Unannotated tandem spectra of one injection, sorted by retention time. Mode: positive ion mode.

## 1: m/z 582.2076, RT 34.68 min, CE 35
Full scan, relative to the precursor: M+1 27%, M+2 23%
223.134 : 5, 355.069 : 16, 370.919 : 100, 518.780 : 19

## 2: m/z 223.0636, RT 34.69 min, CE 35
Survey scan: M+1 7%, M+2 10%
183.019 : 4, 207.075 : 100, 208.115 : 21, 209.088 : 8

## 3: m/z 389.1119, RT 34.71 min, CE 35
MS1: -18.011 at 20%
149.130 : 11, 166.941 : 8, 223.220 : 5, 297.054 : 100, 325.074 : 11,
344.177 : 4, 370.876 : 17

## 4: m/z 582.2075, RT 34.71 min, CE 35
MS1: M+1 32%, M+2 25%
355.132 : 18, 370.988 : 100, 518.840 : 11

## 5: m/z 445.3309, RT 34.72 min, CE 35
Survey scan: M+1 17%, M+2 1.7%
320.117 : 14, 341.047 : 10, 398.927 : 7, 399.842 : 63, 427.108 : 6,
429.025 : 100

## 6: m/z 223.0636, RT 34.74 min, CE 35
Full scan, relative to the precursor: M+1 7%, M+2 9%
182.985 : 4, 207.110 : 100, 208.156 : 17, 209.071 : 7

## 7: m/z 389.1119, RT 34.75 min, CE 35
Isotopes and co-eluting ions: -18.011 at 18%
149.082 : 9, 166.944 : 7, 223.039 : 5, 297.011 : 100, 325.058 : 6,
370.875 : 16

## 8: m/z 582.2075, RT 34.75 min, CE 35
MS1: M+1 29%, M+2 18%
355.176 : 14, 371.089 : 100, 518.782 : 10

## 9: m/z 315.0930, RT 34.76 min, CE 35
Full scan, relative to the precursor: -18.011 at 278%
223.128 : 11, 269.194 : 7, 269.967 : 7, 273.991 : 22, 296.996 : 100

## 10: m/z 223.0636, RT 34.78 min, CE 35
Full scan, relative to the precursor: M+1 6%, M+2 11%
182.981 : 5, 207.078 : 100, 208.076 : 19, 209.082 : 10

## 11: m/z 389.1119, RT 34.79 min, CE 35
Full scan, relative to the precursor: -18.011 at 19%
149.061 : 8, 166.857 : 5, 223.213 : 6, 296.999 : 100, 325.121 : 13,
325.982 : 5, 343.012 : 5, 348.040 : 5, 370.948 : 19

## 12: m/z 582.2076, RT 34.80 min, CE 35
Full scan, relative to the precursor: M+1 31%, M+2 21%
223.186 : 4, 355.211 : 13, 371.037 : 100, 444.860 : 4, 518.766 : 11

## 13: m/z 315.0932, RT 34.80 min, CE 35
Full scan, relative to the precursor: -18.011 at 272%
185.048 : 4, 189.148 : 5, 269.159 : 30, 270.134 : 12, 271.213 : 5,
272.997 : 7, 273.930 : 27, 279.102 : 9, 287.151 : 10, 297.229 : 100

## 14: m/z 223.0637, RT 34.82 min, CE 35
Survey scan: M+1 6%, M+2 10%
182.982 : 5, 207.124 : 100, 208.075 : 18, 209.043 : 10

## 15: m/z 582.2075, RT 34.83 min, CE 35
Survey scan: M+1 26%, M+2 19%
223.202 : 5, 355.187 : 13, 370.981 : 100, 518.964 : 14

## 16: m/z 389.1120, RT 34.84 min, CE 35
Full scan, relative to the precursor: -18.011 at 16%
149.154 : 13, 167.133 : 7, 223.227 : 5, 281.065 : 7, 283.218 : 5,
296.996 : 100, 325.025 : 13, 326.136 : 7, 343.040 : 7, 344.076 : 4,
347.934 : 5, 370.888 : 24

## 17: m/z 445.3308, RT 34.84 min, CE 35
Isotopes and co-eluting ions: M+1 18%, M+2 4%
320.064 : 21, 341.138 : 7, 399.171 : 15, 399.894 : 88, 403.913 : 5,
426.892 : 5, 428.959 : 100

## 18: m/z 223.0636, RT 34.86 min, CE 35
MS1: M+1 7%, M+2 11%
183.089 : 5, 207.087 : 100, 208.163 : 19, 209.060 : 8

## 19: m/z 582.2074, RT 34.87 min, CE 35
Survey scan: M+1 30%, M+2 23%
223.024 : 5, 355.112 : 18, 370.950 : 100, 519.097 : 8

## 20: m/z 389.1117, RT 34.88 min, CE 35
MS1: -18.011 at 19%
149.148 : 12, 223.076 : 8, 281.098 : 5, 297.035 : 100, 325.075 : 19,
325.997 : 11, 343.001 : 7, 344.260 : 5, 370.847 : 16

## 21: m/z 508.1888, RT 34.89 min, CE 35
148.903 : 6, 166.831 : 6, 223.014 : 21, 281.162 : 6, 297.205 : 40,
370.962 : 81, 444.283 : 8, 444.987 : 100, 462.061 : 35, 462.671 : 69,
490.095 : 10

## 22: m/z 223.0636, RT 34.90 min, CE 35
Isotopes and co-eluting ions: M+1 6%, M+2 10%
183.026 : 6, 207.083 : 100, 208.135 : 20, 209.087 : 10

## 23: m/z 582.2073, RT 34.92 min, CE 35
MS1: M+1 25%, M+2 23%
223.163 : 5, 355.106 : 17, 370.979 : 100, 518.913 : 11

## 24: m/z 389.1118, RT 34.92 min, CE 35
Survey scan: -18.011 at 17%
149.114 : 8, 166.790 : 9, 223.009 : 5, 296.996 : 100, 325.097 : 24,
326.155 : 17, 343.141 : 10, 370.423 : 11, 371.179 : 16

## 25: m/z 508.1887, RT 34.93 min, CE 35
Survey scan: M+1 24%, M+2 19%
149.087 : 12, 166.854 : 9, 222.995 : 23, 281.189 : 5, 297.051 : 42,
371.096 : 73, 444.927 : 100, 461.771 : 22

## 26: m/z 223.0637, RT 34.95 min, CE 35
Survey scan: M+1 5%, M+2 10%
182.967 : 6, 207.054 : 100, 208.146 : 20, 209.091 : 8

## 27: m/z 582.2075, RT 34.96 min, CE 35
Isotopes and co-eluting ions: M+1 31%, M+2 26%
223.136 : 4, 355.149 : 17, 371.042 : 100

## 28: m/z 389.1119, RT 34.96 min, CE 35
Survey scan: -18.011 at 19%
149.120 : 9, 166.866 : 6, 223.137 : 4, 281.095 : 6, 297.001 : 100,
325.133 : 14, 326.191 : 7, 343.102 : 4, 371.300 : 14

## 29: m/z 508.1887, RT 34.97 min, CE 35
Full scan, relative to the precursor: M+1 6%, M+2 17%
149.097 : 8, 166.917 : 9, 223.079 : 23, 281.044 : 6, 296.999 : 35,
371.051 : 56, 429.119 : 7, 444.937 : 100, 462.012 : 33, 462.655 : 52,
489.726 : 5

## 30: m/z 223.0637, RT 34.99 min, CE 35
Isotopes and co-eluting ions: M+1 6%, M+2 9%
183.020 : 6, 207.045 : 100, 208.081 : 19, 209.106 : 8

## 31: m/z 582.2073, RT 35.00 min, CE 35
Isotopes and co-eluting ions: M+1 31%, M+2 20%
355.084 : 19, 371.006 : 100, 518.692 : 8

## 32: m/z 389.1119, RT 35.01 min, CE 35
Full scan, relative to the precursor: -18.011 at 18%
149.129 : 10, 167.008 : 7, 223.135 : 10, 296.992 : 100, 325.193 : 11,
326.186 : 8, 343.150 : 6, 370.938 : 16

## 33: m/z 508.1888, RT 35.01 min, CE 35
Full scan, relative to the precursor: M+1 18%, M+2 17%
149.161 : 14, 223.085 : 29, 281.015 : 5, 296.931 : 31, 371.015 : 50,
444.907 : 100, 461.209 : 6, 462.002 : 22, 489.917 : 9

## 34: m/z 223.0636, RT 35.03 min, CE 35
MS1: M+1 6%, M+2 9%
183.056 : 4, 207.079 : 100, 208.052 : 21, 209.066 : 9

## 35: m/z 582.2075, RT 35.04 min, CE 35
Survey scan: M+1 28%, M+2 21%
223.111 : 5, 355.185 : 18, 371.042 : 100, 519.015 : 7

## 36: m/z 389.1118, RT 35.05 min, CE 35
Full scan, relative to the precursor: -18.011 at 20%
149.172 : 9, 166.904 : 10, 223.021 : 5, 281.198 : 4, 297.087 : 100,
325.340 : 9, 343.047 : 6, 344.054 : 5, 370.666 : 8, 371.293 : 11

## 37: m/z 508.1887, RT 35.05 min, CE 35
149.086 : 5, 166.923 : 10, 223.025 : 25, 240.237 : 5, 281.168 : 8,
296.965 : 30, 370.962 : 77, 445.065 : 100, 461.978 : 26, 490.059 : 11

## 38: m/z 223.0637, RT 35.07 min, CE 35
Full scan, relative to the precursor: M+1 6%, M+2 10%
183.058 : 5, 207.098 : 100, 208.124 : 19, 209.057 : 9

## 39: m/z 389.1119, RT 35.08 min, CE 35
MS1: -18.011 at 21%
149.166 : 13, 167.076 : 5, 223.140 : 6, 297.015 : 100, 325.255 : 7,
343.164 : 7, 371.259 : 22

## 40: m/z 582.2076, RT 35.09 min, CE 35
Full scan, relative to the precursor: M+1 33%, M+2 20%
223.041 : 5, 355.102 : 15, 370.977 : 100, 518.872 : 12

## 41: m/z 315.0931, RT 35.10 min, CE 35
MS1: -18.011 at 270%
210.209 : 4, 223.207 : 20, 238.187 : 4, 255.283 : 7, 258.053 : 5,
269.298 : 16, 270.210 : 15, 271.300 : 4, 273.827 : 40, 279.115 : 8,
297.169 : 100, 306.281 : 8

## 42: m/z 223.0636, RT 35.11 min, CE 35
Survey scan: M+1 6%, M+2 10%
183.089 : 4, 207.060 : 100, 208.145 : 16, 209.087 : 7

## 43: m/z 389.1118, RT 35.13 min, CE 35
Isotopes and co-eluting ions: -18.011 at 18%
149.068 : 14, 166.870 : 7, 223.145 : 5, 297.072 : 100, 324.981 : 9,
326.086 : 10, 370.363 : 5, 371.044 : 20, 372.178 : 4

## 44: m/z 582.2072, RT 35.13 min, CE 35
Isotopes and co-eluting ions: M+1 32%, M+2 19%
355.067 : 21, 370.929 : 100, 518.908 : 15

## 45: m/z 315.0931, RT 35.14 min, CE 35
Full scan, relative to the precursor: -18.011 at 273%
217.186 : 6, 223.017 : 10, 255.200 : 5, 269.169 : 10, 270.209 : 11,
273.898 : 19, 278.976 : 13, 296.990 : 100

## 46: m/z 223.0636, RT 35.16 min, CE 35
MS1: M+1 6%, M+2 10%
182.962 : 5, 207.084 : 100, 208.038 : 20, 209.054 : 11

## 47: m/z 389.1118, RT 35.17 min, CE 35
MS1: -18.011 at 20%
149.171 : 11, 167.044 : 6, 223.169 : 8, 281.116 : 6, 297.066 : 100,
325.058 : 7, 343.167 : 5, 370.990 : 28

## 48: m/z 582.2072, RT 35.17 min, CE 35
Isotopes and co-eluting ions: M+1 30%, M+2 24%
223.223 : 5, 355.171 : 13, 370.933 : 100, 518.944 : 7

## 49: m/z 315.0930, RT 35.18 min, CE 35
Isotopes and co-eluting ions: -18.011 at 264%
201.175 : 4, 223.089 : 6, 245.956 : 5, 260.891 : 4, 269.298 : 22,
270.204 : 7, 273.880 : 30, 283.262 : 5, 291.886 : 5, 296.987 : 100

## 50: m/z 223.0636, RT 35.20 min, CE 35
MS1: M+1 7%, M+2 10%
183.020 : 4, 207.065 : 100, 208.061 : 21, 209.100 : 8

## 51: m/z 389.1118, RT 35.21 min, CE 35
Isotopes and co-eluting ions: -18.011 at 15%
149.078 : 9, 166.949 : 6, 223.204 : 5, 296.920 : 100, 324.960 : 6,
326.077 : 4, 370.966 : 19

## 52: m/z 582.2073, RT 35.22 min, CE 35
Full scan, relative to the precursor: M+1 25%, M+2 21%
355.082 : 13, 370.908 : 100, 518.827 : 8

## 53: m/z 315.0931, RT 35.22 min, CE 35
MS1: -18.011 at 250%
223.193 : 6, 269.177 : 11, 270.128 : 13, 273.909 : 23, 295.343 : 5,
296.948 : 100, 306.348 : 6

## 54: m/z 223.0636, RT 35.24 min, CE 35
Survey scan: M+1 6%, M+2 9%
182.961 : 6, 207.054 : 100, 208.054 : 21, 209.087 : 9

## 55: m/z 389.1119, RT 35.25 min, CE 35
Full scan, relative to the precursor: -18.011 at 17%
149.067 : 12, 166.880 : 6, 223.200 : 8, 297.013 : 100, 325.074 : 7,
326.065 : 4, 370.287 : 5, 371.180 : 13

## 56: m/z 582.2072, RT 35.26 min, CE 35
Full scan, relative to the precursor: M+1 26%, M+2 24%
223.075 : 5, 355.139 : 15, 371.022 : 100, 518.972 : 11

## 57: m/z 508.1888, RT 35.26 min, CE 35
149.104 : 9, 223.119 : 26, 281.190 : 7, 296.988 : 41, 370.970 : 61,
445.048 : 100, 462.049 : 23, 462.660 : 50

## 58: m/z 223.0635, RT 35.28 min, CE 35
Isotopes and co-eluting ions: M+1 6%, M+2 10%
182.973 : 6, 207.069 : 100, 208.068 : 20, 209.062 : 9

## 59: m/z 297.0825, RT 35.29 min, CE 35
281.113 : 100

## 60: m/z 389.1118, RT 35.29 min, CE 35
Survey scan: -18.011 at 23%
149.119 : 11, 166.960 : 6, 223.103 : 6, 296.952 : 100, 325.167 : 7,
344.201 : 4, 370.994 : 26

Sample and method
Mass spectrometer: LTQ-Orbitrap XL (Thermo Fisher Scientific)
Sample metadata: a blank or control run
Project: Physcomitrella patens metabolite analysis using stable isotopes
